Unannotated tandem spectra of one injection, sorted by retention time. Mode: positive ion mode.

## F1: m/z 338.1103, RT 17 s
peak_mz: 123.0822, 138.9721, 154.9664, 162.9925, 172.9798, 182.9624, 184.9603, 190.9878, 200.9726, 201.9753, 202.9716, 218.9837, 219.9855, 220.9814
int: 9.6, 16.0, 17.2, 9.8, 9.6, 49.0, 16.5, 21.0, 48.7, 15.2, 9.7, 100.0, 31.6, 29.6

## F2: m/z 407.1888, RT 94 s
peak_mz: 83.0839, 109.1013, 123.0809, 144.0821, 151.0403, 163.0739, 193.0879, 209.0773, 223.0935, 225.1122, 251.1280, 349.2012, 407.1881
int: 5.9, 4.7, 4.8, 7.4, 4.4, 5.7, 4.7, 5.4, 12.8, 4.5, 4.5, 5.5, 100.0

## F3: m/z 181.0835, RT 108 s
peak_mz: 72.9368, 95.0845, 97.9682, 103.0527, 113.9658, 115.0538, 116.0618, 117.0643, 123.0807, 143.0717, 144.0570, 145.0605, 161.0148, 171.0532
int: 3.8, 3.4, 13.6, 4.7, 3.7, 61.5, 28.2, 5.0, 20.9, 3.5, 100.0, 12.7, 5.9, 4.5

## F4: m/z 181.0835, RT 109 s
peak_mz: 97.9683, 113.9633, 115.0542, 116.0603, 117.0652, 123.0802, 124.0855, 126.0467, 131.9761, 143.0510, 143.0743, 144.0564, 145.0611, 179.0263
int: 11.3, 5.8, 60.4, 47.5, 5.8, 20.1, 3.8, 6.8, 3.6, 2.9, 5.8, 100.0, 6.8, 4.0

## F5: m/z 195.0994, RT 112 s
peak_mz: 107.0491, 115.0537, 116.0617, 118.0656, 119.0715, 125.0156, 135.0438, 143.0720, 144.0575, 145.0604, 151.0299, 172.9900, 178.0398, 179.0246
int: 25.3, 76.8, 100.0, 4.8, 13.6, 11.4, 25.5, 9.7, 39.4, 5.3, 40.5, 4.9, 5.3, 8.1

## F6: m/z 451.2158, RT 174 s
peak_mz: 81.0696, 193.0820, 223.0931, 237.1085, 253.1406, 265.1353, 267.1195, 271.0579, 295.1480, 451.2166
int: 6.6, 7.6, 5.8, 6.1, 4.6, 4.6, 17.2, 4.7, 5.9, 100.0

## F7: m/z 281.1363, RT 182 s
peak_mz: 92.0503, 97.0647, 108.0442, 109.1016, 122.0719, 123.0779, 124.0871, 125.0892, 156.0120, 186.0333, 204.0442, 213.1135, 223.0924, 279.0910
int: 36.2, 8.7, 56.8, 8.3, 17.9, 15.5, 100.0, 11.5, 54.5, 37.7, 42.6, 18.6, 7.2, 10.1

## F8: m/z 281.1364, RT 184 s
peak_mz: 92.0490, 108.0445, 109.0470, 122.0714, 123.0792, 124.0868, 125.0885, 156.0115, 186.0346, 204.0437, 206.0354, 213.1130, 221.1151, 279.0881
int: 33.9, 70.4, 6.3, 7.4, 10.9, 100.0, 6.2, 26.7, 26.4, 45.1, 5.7, 14.5, 6.2, 13.3

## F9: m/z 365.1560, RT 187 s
peak_mz: 121.0996, 123.0808, 139.0056, 181.0824, 189.0421, 193.0820, 195.0947, 207.0490, 245.0480, 305.1579, 306.1643, 307.1637, 347.1694, 363.1641
int: 4.7, 5.1, 4.0, 3.7, 4.2, 4.1, 3.9, 3.1, 3.6, 42.3, 7.9, 4.5, 8.6, 100.0

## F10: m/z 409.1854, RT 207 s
peak_mz: 136.0763, 155.1179, 156.0763, 164.1102, 187.1424, 218.1162, 349.1861, 350.1901, 351.1898, 361.2244, 362.2262, 407.1916, 409.1892
int: 1.9, 1.2, 1.3, 1.6, 1.5, 1.2, 37.8, 4.8, 1.3, 8.8, 2.1, 100.0, 21.4

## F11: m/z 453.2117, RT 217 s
peak_mz: 393.2122, 394.2140, 395.2206, 451.2171, 453.2157
int: 30.8, 5.8, 1.2, 100.0, 10.3

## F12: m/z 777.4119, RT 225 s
peak_mz: 124.0742, 164.0761, 181.0485, 182.0812, 197.0787, 334.1737, 379.1151, 380.1190, 417.1505, 433.1609, 457.2049, 516.2278, 548.2105, 777.4103
int: 0.8, 0.8, 1.5, 2.7, 0.8, 0.8, 0.9, 0.8, 0.8, 0.8, 0.8, 0.9, 0.8, 100.0

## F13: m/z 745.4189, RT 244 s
peak_mz: 381.1956, 745.4193
int: 0.5, 100.0

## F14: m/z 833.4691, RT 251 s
peak_mz: 133.0856, 833.4689
int: 0.6, 100.0

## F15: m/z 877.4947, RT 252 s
peak_mz: 133.0850, 447.2338, 447.7354, 877.4947
int: 0.8, 1.2, 0.6, 100.0

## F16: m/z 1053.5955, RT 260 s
peak_mz: 89.0590, 133.0846, 177.1104, 535.2815, 535.7845, 557.2960, 1049.6432, 1050.6447, 1053.5947
int: 0.7, 1.6, 0.8, 0.8, 0.5, 0.6, 0.9, 0.8, 100.0

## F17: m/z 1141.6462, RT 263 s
peak_mz: 89.0587, 133.0847, 177.1104, 579.3083, 579.8101, 601.3204, 1137.6893, 1138.6963, 1141.6451
int: 1.0, 2.1, 1.1, 1.8, 1.0, 0.7, 1.1, 1.1, 100.0

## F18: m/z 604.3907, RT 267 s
peak_mz: 73.0310, 80.0575, 87.0474, 89.0631, 102.0713, 124.0851, 131.0753, 133.0909, 134.0944, 146.0993, 155.1052, 175.1032, 177.1189, 221.1466
int: 8.6, 11.3, 11.4, 66.7, 29.0, 27.7, 5.6, 100.0, 6.9, 11.3, 13.9, 4.1, 35.5, 4.5

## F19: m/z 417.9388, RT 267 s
peak_mz: 73.0311, 80.0573, 87.0474, 89.0631, 90.0667, 102.0713, 111.0770, 115.0792, 124.0852, 131.0750, 133.0909, 134.0948, 146.0992, 177.1192
int: 44.0, 19.1, 16.1, 100.0, 5.8, 30.3, 3.3, 3.2, 18.9, 4.5, 82.2, 4.6, 4.9, 20.9

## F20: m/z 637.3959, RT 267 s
peak_mz: 87.0475, 89.0631, 102.0714, 124.0852, 131.0751, 133.0911, 134.0945, 144.0824, 155.1051, 166.0965, 177.1191, 178.1225, 188.1104, 221.1469
int: 6.6, 64.3, 7.0, 8.0, 6.7, 100.0, 7.4, 35.4, 5.3, 20.7, 57.4, 5.8, 9.5, 16.3

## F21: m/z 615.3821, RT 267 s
peak_mz: 87.0479, 89.0632, 102.0715, 124.0851, 131.0757, 133.0910, 134.0948, 144.0823, 166.0966, 175.1037, 177.1191, 188.1104, 221.1467, 613.3669
int: 7.0, 64.3, 8.2, 7.8, 5.9, 100.0, 5.1, 34.5, 17.9, 5.0, 52.9, 6.0, 15.8, 5.3

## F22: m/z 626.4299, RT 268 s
peak_mz: 73.0342, 80.0607, 87.0509, 89.0666, 102.0755, 117.1001, 124.0905, 131.0809, 133.0963, 134.0999, 146.1053, 155.1115, 177.1262, 221.1561
int: 8.3, 11.5, 12.1, 65.1, 28.0, 4.1, 25.6, 5.6, 100.0, 6.6, 11.4, 13.4, 34.2, 4.8

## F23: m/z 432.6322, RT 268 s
peak_mz: 73.0341, 80.0607, 87.0508, 89.0667, 90.0704, 102.0756, 111.0816, 115.0849, 124.0903, 133.0965, 134.0997, 146.1050, 155.1116, 177.1265
int: 42.3, 19.5, 16.0, 100.0, 5.1, 33.0, 4.9, 3.2, 22.0, 82.8, 6.5, 4.7, 3.4, 21.0

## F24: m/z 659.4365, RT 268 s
peak_mz: 87.0509, 89.0666, 102.0755, 124.0906, 131.0802, 133.0963, 134.1001, 144.0882, 155.1112, 166.1033, 177.1262, 178.1299, 188.1183, 221.1561
int: 7.3, 57.3, 6.9, 7.3, 5.6, 100.0, 7.3, 35.1, 5.3, 20.7, 55.0, 5.7, 9.6, 16.4

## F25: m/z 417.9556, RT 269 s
peak_mz: 71.0547, 73.0343, 80.0607, 87.0509, 89.0666, 90.0706, 102.0754, 111.0807, 124.0903, 131.0791, 133.0963, 146.1052, 177.1252, 221.1565
int: 4.4, 50.7, 17.8, 15.5, 100.0, 4.1, 25.3, 3.9, 20.6, 3.2, 82.0, 4.7, 23.4, 3.3

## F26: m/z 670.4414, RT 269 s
peak_mz: 73.0322, 80.0586, 87.0485, 89.0643, 102.0727, 124.0869, 131.0770, 133.0927, 134.0961, 146.1015, 155.1071, 177.1214, 221.1500, 667.4005
int: 8.1, 9.5, 12.4, 65.0, 23.1, 24.0, 6.8, 100.0, 6.2, 10.7, 13.1, 36.6, 6.1, 6.4

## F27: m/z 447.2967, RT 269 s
peak_mz: 73.0322, 80.0585, 87.0485, 89.0643, 90.0679, 102.0727, 111.0784, 124.0869, 131.0768, 133.0927, 134.0963, 146.1010, 155.1069, 177.1214
int: 39.6, 20.2, 14.9, 100.0, 4.7, 36.1, 4.6, 23.4, 4.4, 99.2, 5.9, 6.3, 5.3, 26.4

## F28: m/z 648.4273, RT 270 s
peak_mz: 73.0322, 80.0586, 87.0483, 89.0642, 102.0726, 124.0871, 131.0769, 133.0927, 134.0958, 146.1012, 155.1068, 175.1054, 177.1214, 221.1499
int: 6.2, 11.1, 11.9, 63.2, 25.2, 24.9, 5.9, 100.0, 6.2, 11.5, 15.1, 4.6, 37.7, 5.6

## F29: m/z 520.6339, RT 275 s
peak_mz: 73.0260, 80.0518, 87.0410, 89.0567, 90.0598, 102.0641, 111.0691, 124.0765, 131.0657, 133.0814, 134.0848, 146.0888, 155.0939, 177.1065
int: 29.3, 19.7, 16.9, 92.3, 4.8, 38.5, 4.4, 29.7, 5.0, 100.0, 6.5, 9.6, 7.3, 31.5

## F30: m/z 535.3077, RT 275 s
peak_mz: 73.0259, 80.0518, 87.0412, 89.0566, 102.0640, 111.0692, 124.0764, 131.0657, 133.0814, 134.0847, 146.0890, 155.0937, 177.1064, 221.1313
int: 20.9, 15.9, 12.8, 73.3, 33.4, 4.5, 30.5, 5.4, 100.0, 6.5, 9.6, 8.3, 32.0, 3.6

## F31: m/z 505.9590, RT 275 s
peak_mz: 73.0259, 80.0518, 87.0410, 89.0566, 90.0598, 102.0640, 111.0696, 124.0764, 131.0656, 133.0815, 134.0850, 146.0887, 155.0937, 177.1063
int: 30.5, 22.4, 14.4, 87.7, 4.4, 41.1, 6.3, 30.9, 5.1, 100.0, 6.7, 8.8, 7.3, 32.0

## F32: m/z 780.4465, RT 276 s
peak_mz: 87.0413, 89.0567, 102.0641, 124.0766, 131.0658, 133.0815, 134.0847, 146.0888, 155.0939, 175.0908, 177.1064, 221.1310, 777.4069, 777.9088
int: 10.1, 48.9, 17.3, 19.8, 7.5, 100.0, 6.2, 11.1, 15.2, 6.0, 44.3, 9.2, 7.2, 5.8

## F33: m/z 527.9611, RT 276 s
peak_mz: 73.0261, 80.0515, 87.0410, 89.0568, 102.0642, 124.0766, 133.0813, 144.0720, 146.0888, 177.1065, 221.1313, 393.1982, 437.2207, 525.2721
int: 13.6, 13.1, 12.5, 78.3, 31.9, 27.7, 100.0, 15.0, 14.9, 45.4, 9.9, 7.8, 9.2, 8.7

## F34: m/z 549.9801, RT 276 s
peak_mz: 73.0255, 80.0513, 87.0405, 89.0561, 90.0595, 102.0635, 111.0684, 124.0757, 131.0651, 133.0806, 134.0842, 146.0880, 155.0930, 177.1054
int: 23.9, 18.2, 15.3, 81.0, 4.0, 36.9, 4.5, 30.4, 5.5, 100.0, 6.5, 10.2, 8.9, 30.9

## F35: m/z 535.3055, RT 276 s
peak_mz: 73.0255, 80.0513, 87.0406, 89.0562, 90.0595, 102.0634, 111.0685, 124.0757, 131.0653, 133.0807, 134.0841, 146.0882, 155.0931, 177.1054
int: 23.3, 18.3, 15.1, 81.3, 4.1, 37.1, 4.5, 31.7, 5.3, 100.0, 6.6, 10.3, 8.5, 32.0

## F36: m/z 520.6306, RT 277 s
peak_mz: 73.0255, 80.0514, 87.0406, 89.0562, 90.0596, 102.0635, 117.0867, 124.0758, 131.0655, 133.0806, 134.0839, 146.0880, 155.0929, 177.1054
int: 26.6, 21.1, 15.5, 88.8, 5.0, 39.3, 4.7, 30.9, 4.7, 100.0, 5.8, 9.5, 8.6, 30.8

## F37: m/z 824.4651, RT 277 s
peak_mz: 87.0404, 89.0562, 102.0634, 124.0758, 131.0653, 133.0807, 134.0841, 146.0881, 155.0932, 175.0900, 177.1056, 221.1303, 821.4277, 821.9319
int: 10.7, 47.1, 15.1, 18.8, 7.2, 100.0, 6.7, 11.0, 14.2, 7.9, 48.1, 12.4, 8.4, 8.1

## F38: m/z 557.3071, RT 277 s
peak_mz: 73.0255, 80.0514, 87.0406, 89.0562, 102.0634, 124.0756, 133.0807, 144.0711, 146.0884, 166.0839, 177.1055, 221.1299, 393.1950, 437.2200
int: 11.6, 11.3, 10.0, 73.0, 26.9, 28.0, 100.0, 18.8, 14.4, 9.9, 50.3, 10.9, 8.4, 8.7

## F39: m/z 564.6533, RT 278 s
peak_mz: 73.0253, 80.0510, 87.0404, 89.0559, 90.0593, 102.0632, 111.0682, 124.0753, 131.0647, 133.0803, 134.0836, 146.0878, 155.0926, 177.1048
int: 20.3, 17.8, 15.7, 77.9, 4.1, 37.0, 4.1, 31.6, 5.5, 100.0, 6.9, 10.5, 9.6, 32.4

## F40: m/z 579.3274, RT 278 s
peak_mz: 73.0253, 80.0510, 87.0404, 89.0558, 102.0631, 111.0682, 124.0753, 131.0645, 133.0802, 134.0838, 146.0876, 155.0926, 177.1049, 221.1295
int: 15.7, 14.7, 12.9, 68.8, 34.6, 4.1, 31.8, 5.3, 100.0, 6.7, 11.9, 11.1, 34.8, 4.8

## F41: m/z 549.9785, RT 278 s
peak_mz: 73.0253, 80.0510, 87.0402, 89.0558, 102.0632, 111.0678, 124.0753, 131.0643, 133.0803, 134.0835, 146.0876, 155.0927, 177.1049, 221.1293
int: 21.6, 18.2, 14.6, 74.8, 36.6, 5.0, 31.0, 5.6, 100.0, 7.2, 11.0, 9.2, 31.4, 4.1

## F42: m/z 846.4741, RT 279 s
peak_mz: 87.0401, 89.0559, 102.0630, 124.0752, 131.0647, 133.0800, 134.0837, 146.0877, 155.0927, 175.0887, 177.1048, 221.1294, 843.4370, 843.9399
int: 9.4, 47.3, 15.4, 17.8, 7.0, 100.0, 6.9, 13.2, 13.8, 6.9, 45.0, 12.1, 7.5, 8.6

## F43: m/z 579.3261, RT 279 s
peak_mz: 73.0250, 80.0508, 87.0400, 89.0555, 102.0627, 111.0676, 124.0748, 131.0641, 133.0798, 134.0830, 146.0872, 155.0921, 177.1043, 221.1284
int: 16.5, 16.4, 13.6, 70.5, 38.1, 4.1, 31.7, 5.9, 100.0, 6.2, 13.4, 10.7, 32.9, 4.1

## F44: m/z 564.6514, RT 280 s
peak_mz: 73.0251, 80.0508, 87.0400, 89.0556, 102.0629, 111.0675, 124.0748, 131.0642, 133.0797, 134.0830, 146.0870, 155.0920, 177.1040, 221.1288
int: 19.7, 17.7, 15.1, 79.2, 40.4, 4.8, 35.7, 6.0, 100.0, 6.4, 11.1, 11.4, 33.4, 4.7

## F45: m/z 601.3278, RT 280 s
peak_mz: 73.0249, 80.0507, 87.0402, 89.0555, 102.0629, 124.0748, 133.0797, 144.0703, 146.0870, 155.0922, 166.0825, 177.1043, 221.1282, 437.2162
int: 9.4, 10.1, 11.2, 67.2, 26.8, 26.6, 100.0, 20.1, 15.8, 8.6, 12.7, 49.6, 11.9, 7.8

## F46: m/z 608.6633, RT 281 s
peak_mz: 73.0236, 80.0492, 87.0382, 89.0538, 102.0608, 117.0835, 124.0725, 131.0616, 133.0772, 134.0804, 146.0842, 155.0889, 177.1008, 221.1238
int: 15.9, 16.1, 15.6, 72.8, 36.0, 4.7, 33.1, 5.7, 100.0, 6.5, 12.3, 11.3, 35.4, 5.1

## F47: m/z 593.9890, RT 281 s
peak_mz: 73.0236, 80.0491, 87.0384, 89.0538, 102.0607, 124.0725, 131.0622, 133.0771, 134.0807, 146.0844, 155.0887, 177.1006, 221.1240, 343.1442
int: 14.2, 15.1, 12.4, 68.0, 35.7, 30.7, 5.6, 100.0, 6.5, 13.2, 10.5, 33.6, 5.1, 5.2

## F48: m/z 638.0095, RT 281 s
peak_mz: 73.0235, 80.0490, 87.0382, 89.0538, 102.0607, 117.0833, 124.0724, 131.0616, 133.0772, 134.0806, 146.0842, 155.0891, 177.1007, 221.1240
int: 11.2, 12.7, 12.7, 61.4, 32.6, 4.5, 32.2, 6.4, 100.0, 6.3, 13.6, 12.8, 37.8, 6.3

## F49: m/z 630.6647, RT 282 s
peak_mz: 73.0236, 80.0494, 87.0382, 89.0538, 102.0606, 124.0725, 133.0771, 144.0673, 146.0841, 155.0888, 166.0792, 177.1006, 221.1243, 628.6373
int: 8.6, 8.8, 10.1, 59.3, 20.6, 26.8, 100.0, 18.6, 14.0, 8.1, 14.1, 51.7, 11.1, 8.2

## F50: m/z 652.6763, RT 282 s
peak_mz: 73.0223, 80.0478, 87.0368, 89.0523, 102.0592, 117.0812, 124.0705, 131.0591, 133.0750, 134.0786, 146.0819, 155.0865, 177.0978, 221.1206
int: 12.3, 14.1, 13.1, 65.7, 30.5, 4.9, 31.9, 5.7, 100.0, 6.3, 14.4, 12.5, 38.0, 6.4

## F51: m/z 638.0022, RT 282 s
peak_mz: 73.0224, 80.0479, 87.0369, 89.0524, 102.0590, 117.0814, 124.0704, 131.0596, 133.0750, 134.0783, 146.0817, 155.0866, 177.0977, 221.1205
int: 11.9, 13.1, 12.5, 62.6, 32.5, 4.4, 32.8, 6.1, 100.0, 6.2, 14.6, 13.2, 39.1, 6.3

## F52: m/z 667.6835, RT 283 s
peak_mz: 73.0224, 80.0478, 87.0368, 89.0524, 102.0591, 124.0705, 131.0595, 133.0750, 134.0782, 144.0653, 146.0818, 155.0866, 177.0980, 221.1208
int: 10.0, 12.1, 12.9, 58.1, 28.8, 31.0, 6.0, 100.0, 6.8, 6.2, 14.4, 13.3, 39.2, 7.4

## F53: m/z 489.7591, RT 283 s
peak_mz: 73.0224, 80.0478, 87.0371, 89.0525, 102.0592, 111.0640, 124.0706, 131.0589, 133.0750, 134.0780, 146.0816, 155.0861, 174.0579, 177.0977
int: 39.5, 20.3, 18.4, 97.0, 43.0, 4.4, 32.3, 5.0, 100.0, 6.7, 7.3, 6.2, 4.5, 34.1

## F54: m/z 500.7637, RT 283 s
peak_mz: 73.0224, 80.0479, 87.0367, 89.0524, 102.0593, 111.0635, 117.0810, 124.0705, 131.0593, 133.0751, 134.0782, 146.0822, 155.0863, 177.0978
int: 37.0, 20.8, 18.1, 93.5, 40.9, 4.8, 5.1, 30.5, 5.3, 100.0, 5.9, 9.8, 6.7, 34.7

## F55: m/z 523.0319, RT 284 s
peak_mz: 73.0231, 80.0486, 87.0377, 89.0533, 90.0568, 102.0603, 111.0646, 124.0717, 131.0605, 133.0764, 134.0799, 146.0831, 155.0883, 177.0998
int: 36.1, 19.9, 18.3, 94.9, 4.5, 38.8, 5.0, 33.3, 5.1, 100.0, 6.9, 10.3, 6.9, 32.7

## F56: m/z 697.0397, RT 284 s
peak_mz: 73.0231, 80.0487, 87.0377, 89.0533, 102.0601, 124.0717, 131.0607, 133.0764, 134.0795, 144.0663, 146.0833, 155.0880, 177.0997, 221.1229
int: 9.3, 10.9, 12.7, 56.1, 29.0, 30.4, 6.9, 100.0, 7.3, 7.6, 15.7, 13.2, 43.5, 9.0

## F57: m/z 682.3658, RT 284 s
peak_mz: 73.0233, 80.0489, 87.0378, 89.0532, 102.0602, 124.0717, 131.0609, 133.0764, 134.0793, 144.0669, 146.0835, 155.0880, 177.0995, 221.1230
int: 9.9, 10.8, 13.0, 55.9, 30.2, 33.0, 7.1, 100.0, 6.9, 6.8, 17.3, 12.8, 42.0, 7.6

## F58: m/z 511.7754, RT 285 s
peak_mz: 73.0231, 80.0489, 87.0377, 89.0534, 90.0566, 102.0601, 124.0720, 131.0603, 133.0764, 134.0799, 146.0836, 155.0879, 177.0999, 221.1234
int: 33.3, 20.2, 17.0, 89.6, 5.5, 37.9, 29.7, 5.4, 100.0, 6.2, 9.7, 6.4, 31.1, 5.3

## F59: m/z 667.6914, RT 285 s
peak_mz: 73.0232, 80.0485, 87.0380, 89.0534, 102.0602, 117.0823, 124.0716, 131.0606, 133.0764, 134.0801, 146.0833, 155.0882, 177.0995, 221.1233
int: 11.2, 11.6, 13.1, 61.7, 34.2, 5.3, 34.7, 7.1, 100.0, 7.2, 16.1, 13.1, 38.6, 8.9

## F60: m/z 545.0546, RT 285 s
peak_mz: 73.0246, 80.0504, 87.0395, 89.0551, 102.0621, 111.0671, 124.0742, 131.0631, 133.0791, 134.0821, 146.0861, 155.0913, 177.1031, 221.1277
int: 30.5, 20.2, 19.0, 87.6, 41.6, 5.0, 32.6, 5.7, 100.0, 6.5, 12.1, 7.2, 32.3, 4.7

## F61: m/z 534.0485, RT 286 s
peak_mz: 73.0246, 80.0503, 87.0395, 89.0551, 102.0622, 111.0671, 124.0742, 131.0631, 133.0791, 134.0820, 146.0866, 155.0910, 177.1030, 221.1277
int: 25.9, 21.0, 16.6, 83.1, 36.9, 4.0, 34.1, 4.3, 100.0, 7.0, 11.7, 7.2, 33.7, 4.6

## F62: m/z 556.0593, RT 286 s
peak_mz: 73.0246, 80.0504, 87.0396, 89.0551, 102.0622, 111.0670, 124.0742, 131.0633, 133.0790, 134.0825, 146.0862, 155.0910, 177.1034, 221.1269
int: 24.4, 19.0, 15.9, 77.6, 40.1, 4.3, 33.0, 5.2, 100.0, 6.6, 13.8, 8.2, 34.9, 5.2

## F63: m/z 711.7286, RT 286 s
peak_mz: 73.0244, 80.0502, 87.0393, 89.0550, 102.0622, 117.0850, 124.0742, 131.0637, 133.0790, 134.0823, 146.0863, 155.0911, 177.1030, 221.1267
int: 9.7, 14.0, 13.5, 57.4, 29.0, 6.9, 32.3, 6.0, 100.0, 6.1, 15.6, 13.9, 39.4, 9.7

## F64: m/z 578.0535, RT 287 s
peak_mz: 73.0222, 80.0475, 87.0366, 89.0521, 102.0588, 117.0809, 124.0700, 131.0589, 133.0746, 134.0780, 146.0814, 155.0860, 177.0972, 221.1201
int: 24.0, 17.7, 17.0, 81.2, 37.6, 4.2, 35.9, 5.8, 100.0, 6.6, 14.2, 9.8, 35.3, 5.7

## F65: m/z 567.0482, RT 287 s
peak_mz: 73.0222, 80.0476, 87.0365, 89.0520, 102.0589, 111.0631, 124.0700, 131.0589, 133.0745, 134.0776, 146.0813, 155.0858, 177.0972, 221.1199
int: 24.0, 17.6, 15.2, 78.7, 39.1, 4.4, 35.2, 6.3, 100.0, 6.3, 14.5, 9.2, 35.2, 5.1

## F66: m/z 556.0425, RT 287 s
peak_mz: 73.0222, 80.0478, 87.0365, 89.0521, 102.0588, 111.0637, 124.0698, 131.0587, 133.0745, 134.0779, 146.0814, 155.0857, 177.0971, 221.1205
int: 24.4, 21.4, 16.0, 78.4, 41.1, 5.1, 36.5, 5.1, 100.0, 7.0, 12.2, 7.4, 35.6, 5.5

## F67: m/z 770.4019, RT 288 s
peak_mz: 80.0474, 87.0366, 89.0520, 102.0588, 117.0807, 124.0700, 131.0590, 133.0746, 144.0644, 146.0815, 155.0858, 175.0811, 177.0973, 221.1199
int: 8.1, 12.6, 51.3, 25.0, 6.5, 31.2, 7.1, 100.0, 7.4, 17.4, 15.4, 6.6, 45.7, 9.1

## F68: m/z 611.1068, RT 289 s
peak_mz: 73.0265, 80.0524, 87.0418, 89.0573, 102.0649, 117.0878, 124.0774, 131.0668, 133.0825, 134.0856, 146.0899, 155.0952, 177.1079, 221.1332
int: 19.4, 16.7, 15.7, 70.5, 36.8, 5.0, 35.4, 5.5, 100.0, 6.3, 14.8, 10.8, 35.9, 6.1

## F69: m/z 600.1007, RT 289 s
peak_mz: 73.0264, 80.0524, 87.0416, 89.0574, 102.0648, 117.0880, 124.0774, 131.0670, 133.0825, 134.0856, 146.0898, 155.0951, 177.1078, 221.1332
int: 18.6, 17.1, 15.9, 70.4, 37.6, 5.1, 39.3, 6.1, 100.0, 5.9, 15.9, 10.6, 35.4, 5.6

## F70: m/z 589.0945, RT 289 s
peak_mz: 73.0266, 80.0526, 87.0418, 89.0574, 102.0647, 124.0776, 133.0826, 146.0903, 155.0950, 177.1078, 421.2256, 464.2074, 465.2133, 466.2199
int: 22.0, 17.9, 16.1, 78.4, 41.9, 35.7, 100.0, 13.3, 10.8, 36.0, 6.7, 29.4, 26.9, 13.2

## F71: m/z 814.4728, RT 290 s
peak_mz: 80.0520, 87.0420, 89.0576, 102.0648, 117.0876, 124.0774, 131.0665, 133.0825, 146.0905, 155.0952, 168.1031, 175.0920, 177.1078, 221.1331
int: 8.6, 11.7, 50.1, 23.9, 6.5, 29.9, 9.4, 100.0, 16.0, 16.8, 6.3, 6.9, 47.3, 11.1

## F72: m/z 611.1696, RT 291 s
peak_mz: 73.0339, 80.0604, 87.0507, 89.0664, 102.0753, 124.0900, 131.0807, 133.0961, 134.0990, 146.1051, 155.1111, 177.1256, 180.1154, 221.1559
int: 22.5, 18.8, 15.3, 69.7, 45.3, 38.4, 6.9, 100.0, 6.1, 15.0, 9.5, 32.0, 8.7, 5.7

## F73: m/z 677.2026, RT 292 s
peak_mz: 73.0327, 80.0591, 87.0491, 89.0649, 102.0735, 117.0977, 124.0879, 131.0778, 133.0937, 134.0972, 146.1023, 155.1084, 177.1227, 221.1519
int: 14.0, 13.6, 13.5, 61.8, 38.0, 5.8, 38.6, 6.6, 100.0, 5.8, 17.8, 12.4, 38.4, 6.7

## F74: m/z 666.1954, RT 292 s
peak_mz: 73.0326, 80.0591, 87.0491, 89.0649, 102.0734, 117.0975, 124.0878, 131.0780, 133.0937, 134.0973, 146.1023, 155.1080, 177.1226, 221.1514
int: 16.0, 15.7, 13.6, 60.3, 38.9, 5.2, 37.4, 6.7, 100.0, 5.9, 17.4, 12.8, 37.4, 5.7

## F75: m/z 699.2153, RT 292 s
peak_mz: 73.0326, 80.0592, 87.0490, 89.0648, 102.0734, 117.0978, 124.0879, 131.0779, 133.0937, 134.0970, 146.1024, 155.1082, 177.1228, 221.1519
int: 12.8, 13.8, 14.8, 59.3, 36.8, 6.3, 38.7, 6.6, 100.0, 6.5, 19.5, 14.6, 40.3, 6.6

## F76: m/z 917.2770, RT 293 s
peak_mz: 87.0492, 89.0648, 102.0735, 117.0977, 124.0880, 131.0780, 133.0937, 146.1025, 155.1085, 168.1171, 175.1068, 177.1226, 199.1375, 221.1516
int: 11.8, 46.5, 20.2, 8.4, 26.9, 8.6, 100.0, 18.9, 16.0, 9.0, 7.5, 50.0, 7.5, 12.4

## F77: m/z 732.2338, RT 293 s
peak_mz: 73.0322, 80.0586, 87.0486, 89.0643, 102.0729, 117.0970, 124.0871, 131.0773, 133.0929, 134.0965, 146.1015, 155.1074, 177.1217, 221.1502
int: 12.7, 12.4, 14.2, 58.9, 33.1, 6.2, 37.2, 7.2, 100.0, 6.3, 19.3, 13.8, 40.2, 7.2

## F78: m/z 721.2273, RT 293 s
peak_mz: 73.0322, 80.0589, 87.0487, 89.0644, 102.0729, 117.0970, 124.0871, 131.0771, 133.0929, 134.0963, 146.1015, 155.1073, 177.1217, 221.1503
int: 10.9, 12.2, 13.9, 56.7, 33.7, 6.1, 37.5, 7.0, 100.0, 6.6, 20.2, 15.1, 40.5, 7.4

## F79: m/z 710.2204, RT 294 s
peak_mz: 73.0320, 80.0588, 87.0484, 89.0643, 102.0729, 117.0970, 124.0871, 131.0775, 133.0929, 134.0963, 146.1014, 155.1071, 177.1217, 221.1499
int: 13.2, 14.8, 13.8, 55.8, 34.4, 6.0, 39.1, 7.1, 100.0, 5.9, 20.4, 14.6, 37.9, 7.5

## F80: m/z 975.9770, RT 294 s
peak_mz: 87.0485, 89.0644, 102.0729, 117.0973, 124.0872, 131.0771, 133.0930, 146.1017, 155.1073, 168.1160, 175.1059, 177.1217, 199.1360, 221.1506
int: 12.4, 45.5, 18.7, 8.9, 25.0, 10.1, 100.0, 19.1, 15.4, 9.3, 8.8, 52.3, 8.2, 14.7

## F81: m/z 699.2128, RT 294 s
peak_mz: 73.0322, 80.0587, 87.0489, 89.0643, 102.0728, 117.0965, 124.0872, 131.0776, 133.0929, 134.0965, 146.1015, 155.1072, 177.1220, 221.1509
int: 12.3, 14.2, 13.4, 64.9, 36.6, 5.7, 38.8, 7.0, 100.0, 6.9, 18.6, 12.4, 38.9, 6.7

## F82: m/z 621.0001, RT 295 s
peak_mz: 73.0311, 80.0573, 87.0472, 89.0629, 102.0711, 117.0949, 124.0851, 131.0750, 133.0906, 134.0942, 146.0990, 155.1045, 177.1187, 221.1465
int: 20.8, 18.2, 16.0, 70.1, 42.8, 5.4, 40.8, 6.4, 100.0, 6.6, 17.2, 11.3, 35.6, 4.9

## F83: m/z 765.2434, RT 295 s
peak_mz: 73.0310, 80.0573, 87.0471, 89.0627, 102.0711, 124.0851, 131.0749, 133.0907, 134.0941, 146.0991, 155.1046, 168.1130, 177.1187, 221.1465
int: 9.6, 11.9, 14.3, 56.1, 32.9, 36.9, 7.9, 100.0, 7.1, 21.4, 15.4, 7.2, 40.1, 8.6

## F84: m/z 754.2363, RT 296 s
peak_mz: 73.0310, 80.0574, 87.0471, 89.0628, 102.0711, 117.0950, 124.0851, 131.0751, 133.0906, 134.0941, 146.0989, 155.1048, 177.1185, 221.1463
int: 10.7, 12.2, 14.4, 56.8, 30.6, 7.3, 38.4, 7.2, 100.0, 7.0, 22.7, 14.9, 42.0, 8.0

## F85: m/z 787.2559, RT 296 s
peak_mz: 73.0310, 80.0573, 87.0471, 89.0628, 102.0710, 117.0952, 124.0850, 131.0748, 133.0907, 146.0990, 155.1046, 168.1131, 177.1187, 221.1465
int: 9.4, 10.9, 13.7, 51.5, 30.7, 6.9, 38.4, 8.1, 100.0, 22.1, 16.3, 7.0, 44.6, 9.4

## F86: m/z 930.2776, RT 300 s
peak_mz: 80.0512, 87.0405, 89.0559, 102.0634, 117.0860, 124.0756, 131.0648, 133.0805, 146.0880, 155.0930, 168.1002, 175.0895, 177.1052, 221.1297
int: 7.2, 14.3, 50.3, 24.2, 9.0, 31.9, 10.0, 100.0, 23.3, 15.1, 10.5, 8.7, 50.7, 13.2

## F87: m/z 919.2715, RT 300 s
peak_mz: 80.0513, 87.0406, 89.0560, 102.0635, 117.0862, 124.0756, 131.0651, 133.0806, 146.0879, 155.0929, 168.1004, 175.0892, 177.1051, 221.1301
int: 7.2, 14.4, 46.6, 23.8, 8.2, 34.0, 8.8, 100.0, 23.0, 15.6, 10.2, 8.2, 49.9, 13.0

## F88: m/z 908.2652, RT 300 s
peak_mz: 80.0513, 87.0405, 89.0561, 102.0633, 117.0862, 124.0757, 131.0651, 133.0805, 146.0879, 155.0930, 168.1004, 175.0897, 177.1053, 221.1300
int: 6.9, 13.1, 46.8, 25.7, 8.4, 32.6, 8.3, 100.0, 23.4, 15.1, 10.3, 8.2, 47.2, 11.0

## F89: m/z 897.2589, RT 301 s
peak_mz: 80.0512, 87.0406, 89.0560, 102.0634, 117.0863, 124.0756, 131.0648, 133.0805, 146.0877, 155.0928, 168.1000, 175.0897, 177.1050, 221.1297
int: 7.2, 13.8, 49.6, 27.1, 8.0, 35.6, 9.5, 100.0, 23.0, 16.4, 8.3, 8.6, 50.1, 12.6

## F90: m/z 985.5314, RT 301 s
peak_mz: 80.0491, 87.0380, 89.0536, 102.0606, 117.0829, 124.0723, 131.0612, 133.0768, 146.0839, 155.0886, 168.0956, 175.0844, 177.1003, 221.1236
int: 6.9, 14.8, 48.4, 21.7, 8.6, 30.4, 9.6, 100.0, 23.0, 13.4, 9.8, 9.2, 50.3, 13.9

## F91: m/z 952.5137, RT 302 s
peak_mz: 80.0489, 87.0380, 89.0536, 102.0604, 117.0831, 124.0721, 131.0613, 133.0768, 146.0838, 155.0886, 168.0957, 175.0843, 177.1003, 221.1238
int: 7.4, 13.4, 48.3, 20.7, 8.7, 31.2, 8.5, 100.0, 23.4, 14.2, 10.5, 8.9, 48.0, 13.5

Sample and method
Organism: Homo sapiens
MS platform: maXis
Study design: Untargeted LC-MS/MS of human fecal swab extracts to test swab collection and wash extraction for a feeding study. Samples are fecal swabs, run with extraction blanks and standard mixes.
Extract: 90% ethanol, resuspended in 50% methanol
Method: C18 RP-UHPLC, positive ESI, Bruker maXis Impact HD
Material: feces (swab extract)
Title: feeding study
